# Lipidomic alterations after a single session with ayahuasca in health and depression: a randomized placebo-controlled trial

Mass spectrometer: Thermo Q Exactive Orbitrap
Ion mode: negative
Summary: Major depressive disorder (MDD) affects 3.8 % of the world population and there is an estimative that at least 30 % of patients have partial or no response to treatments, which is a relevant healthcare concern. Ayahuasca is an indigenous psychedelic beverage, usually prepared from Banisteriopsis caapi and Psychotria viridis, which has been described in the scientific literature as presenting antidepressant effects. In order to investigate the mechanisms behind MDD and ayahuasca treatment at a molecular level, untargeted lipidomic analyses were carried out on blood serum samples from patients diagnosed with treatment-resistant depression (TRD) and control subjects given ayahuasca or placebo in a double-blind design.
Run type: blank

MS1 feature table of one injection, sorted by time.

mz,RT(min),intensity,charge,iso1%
413.2203,4.93,7.5e4,-,-
141.0117,4.94,2.7e5,-,-
146.9597,4.94,1.5e5,-,-
259.1551,4.94,7.6e4,-,-
213.0152,4.94,7.5e4,-,-
111.0200,4.94,7.4e4,-,-
188.9718,4.94,7.1e4,-,-
146.9713,4.95,1.4e5,-,-
396.1460,4.95,6.9e4,-,-
572.8045,4.97,1.1e5,-,-
157.9941,4.97,7.0e4,-,-
125.8999,4.98,1.1e5,-,-
176.9809,4.98,8.5e4,-,-
141.0266,4.98,7.5e4,-,-
379.0034,4.98,7.3e4,-,-
333.1553,4.98,6.8e4,-,-
448.8462,4.98,6.7e4,-,-
153.0921,4.99,6.8e4,-,-
215.1650,5.00,6.8e4,-,-
139.0230,5.01,7.5e4,-,-
216.9156,5.03,1.1e5,-,-
253.1442,5.03,9.2e4,-,-
225.1131,5.03,8.7e4,-,-
389.1816,5.03,8.1e4,-,-
255.1236,5.03,7.7e4,-,-
130.0954,5.03,7.2e4,-,-
406.9360,5.03,6.5e4,-,-
816.5760,5.04,1.8e5,-,-
141.0115,5.05,2.6e5,-,-
146.9180,5.05,7.7e4,-,-
285.2072,5.05,7.3e4,-,-
231.9431,5.05,7.0e4,-,-
508.8126,5.05,6.9e4,-,-
294.1789,5.05,6.8e4,-,-
624.2359,5.06,8.9e4,-,-
418.9129,5.08,8.3e4,-,-
300.2625,5.08,7.4e4,-,-
159.1025,5.10,9.5e4,-,-
229.0444,5.10,7.9e4,-,-
206.9803,5.10,7.8e4,-,-
428.9148,5.10,7.7e4,-,-
149.0094,5.10,6.7e4,-,-
185.0278,5.10,6.6e4,-,-
141.0122,5.11,2.4e5,-,-
221.0665,5.11,7.6e4,-,-
216.9855,5.11,7.0e4,-,-
141.0111,5.13,2.8e5,-,-
146.9596,5.13,1.5e5,-,-
285.1344,5.13,6.9e4,-,-
359.1710,5.14,1.0e5,-,-
173.0454,5.14,9.4e4,-,-
457.9979,5.14,7.3e4,-,-
220.0106,5.14,6.7e4,-,-
216.9887,5.15,1.3e5,-,-
194.9280,5.15,1.1e5,-,-
300.0806,5.15,8.2e4,-,-
313.2383,5.15,7.8e4,-,-
156.9514,5.15,7.6e4,-,-
136.8630,5.15,6.9e4,-,-
431.2282,5.15,6.9e4,-,-
146.9598,5.16,1.3e5,-,-
217.1080,5.16,8.3e4,-,-
274.9619,5.16,7.0e4,-,-
461.2393,5.16,6.6e4,-,-
267.2329,5.17,1.6e5,-,-
216.9188,5.17,1.5e5,-,-
209.0043,5.17,8.8e4,-,-
597.2171,5.17,8.6e4,-,-
146.9187,5.17,7.5e4,-,-
255.1237,5.17,7.2e4,-,-
375.1660,5.17,7.1e4,-,-
337.2046,5.17,6.7e4,-,-
401.2179,5.19,1.1e5,-,-
213.0155,5.19,8.9e4,-,-
357.1916,5.19,7.6e4,-,-
217.0212,5.19,7.5e4,-,-
361.1867,5.19,7.5e4,-,-
424.8560,5.19,7.2e4,-,-
375.1845,5.20,2.5e5,-,-
541.3227,5.20,8.1e4,-,-
123.0564,5.20,6.9e4,-,-
365.2461,5.21,3.7e5,-,-
285.2707,5.21,9.4e4,-,-
547.3113,5.21,8.4e4,-,-
169.0169,5.21,8.2e4,-,-
125.9004,5.21,7.0e4,-,-
695.3117,5.22,4.4e5,1,45
375.2750,5.22,1.3e5,-,-
367.2432,5.22,1.3e5,-,-
211.0977,5.22,6.6e4,-,-
131.0614,5.22,6.5e4,-,-
403.1968,5.22,6.5e4,-,-
286.9505,5.24,9.3e4,-,-
111.0200,5.24,6.8e4,-,-
616.3258,5.24,6.6e4,-,-
465.3339,5.25,8.1e4,-,-
139.0230,5.25,6.6e4,-,-
171.0662,5.26,9.6e4,-,-
142.9097,5.26,9.1e4,-,-
301.1291,5.26,7.6e4,-,-
299.1863,5.26,7.2e4,-,-
153.0920,5.26,7.1e4,-,-
469.3104,5.26,6.6e4,-,-
222.9765,5.26,6.6e4,-,-
410.1623,5.27,8.3e4,-,-
146.9598,5.29,1.4e5,-,-
283.1554,5.29,8.4e4,-,-
391.3159,5.29,8.0e4,-,-
149.0606,5.31,9.8e4,-,-
257.1029,5.31,8.3e4,-,-
357.9748,5.31,6.8e4,-,-
215.1651,5.31,6.7e4,-,-
303.1449,5.31,6.6e4,-,-
182.9885,5.31,6.5e4,-,-
122.0328,5.32,1.0e5,-,-
356.9767,5.32,7.7e4,-,-
375.1845,5.33,1.6e5,-,-
465.3418,5.33,1.4e5,-,-
286.9504,5.33,6.4e4,-,-
347.1707,5.35,9.0e4,-,-
301.0774,5.35,8.5e4,-,-
221.0665,5.35,7.7e4,-,-
290.9058,5.35,7.1e4,-,-
117.0557,5.35,6.8e4,-,-
146.9192,5.35,6.5e4,-,-
111.0199,5.37,8.5e4,-,-
283.1915,5.37,7.9e4,-,-
352.9484,5.37,6.8e4,-,-
146.9726,5.38,1.2e5,-,-
140.9862,5.38,9.9e4,-,-
189.0072,5.38,7.6e4,-,-
145.0869,5.38,7.5e4,-,-
172.1060,5.38,7.0e4,-,-
470.2603,5.39,1.2e5,-,-
141.0623,5.39,1.2e5,-,-
140.9732,5.41,1.3e5,-,-
171.0199,5.42,1.3e5,-,-
282.2520,5.42,1.2e5,-,-
173.0454,5.42,1.0e5,-,-
357.1917,5.42,9.7e4,-,-
483.2628,5.42,9.6e4,-,-
125.0430,5.42,6.5e4,-,-
591.2797,5.43,3.0e5,1,39
496.3132,5.43,1.8e5,-,-
313.1650,5.43,1.5e5,-,-
217.0866,5.43,1.5e5,-,-
159.9755,5.43,1.2e5,-,-
118.9182,5.43,1.1e5,-,-
412.9501,5.43,1.1e5,-,-
241.1807,5.43,1.0e5,-,-
100.9336,5.43,9.5e4,-,-
259.1186,5.43,9.2e4,-,-
817.5785,5.43,9.1e4,-,-
229.1078,5.43,8.7e4,-,-
522.2389,5.43,7.8e4,-,-
343.1759,5.43,7.1e4,-,-
227.0925,5.43,6.6e4,-,-
234.9284,5.43,6.5e4,-,-
491.2442,5.44,3.4e5,1,31
377.0579,5.44,3.3e5,1,27
389.0883,5.44,1.9e5,-,-
297.2798,5.44,1.3e5,-,-
523.3304,5.44,1.1e5,-,-
381.3373,5.44,1.1e5,-,-
413.2202,5.44,9.0e4,-,-
285.2072,5.44,8.6e4,-,-
333.1556,5.44,8.6e4,-,-
341.1961,5.44,8.5e4,-,-
231.0872,5.44,8.4e4,-,-
213.1134,5.44,7.3e4,-,-
390.3141,5.46,3.9e5,-,-
618.2986,5.46,3.5e5,1,61
389.4954,5.46,2.7e5,-,-
513.3021,5.46,2.3e5,-,-
389.0795,5.46,2.1e5,-,-
265.1478,5.46,1.7e5,-,-
139.0070,5.46,1.6e5,-,-
585.5095,5.46,1.6e5,-,-
445.2570,5.46,1.6e5,-,-
616.3252,5.46,1.4e5,-,-
201.0768,5.46,1.3e5,-,-
186.1135,5.46,1.1e5,-,-
494.3409,5.46,1.1e5,-,-
175.0974,5.46,1.1e5,-,-
217.1080,5.46,1.1e5,-,-
178.9631,5.46,1.1e5,-,-
197.1183,5.46,1.0e5,-,-
229.1442,5.46,1.0e5,-,-
401.2177,5.46,1.0e5,-,-
515.2999,5.46,9.4e4,-,-
445.2427,5.46,9.4e4,-,-
185.0277,5.46,9.3e4,-,-
217.0200,5.46,9.0e4,-,-
183.0046,5.46,8.1e4,-,-
275.1500,5.46,7.6e4,-,-
243.1600,5.46,7.4e4,-,-
382.0289,5.46,7.2e4,-,-
520.2808,5.47,2.8e5,-,-
490.2498,5.47,2.7e5,-,-
392.2652,5.47,2.7e5,-,-
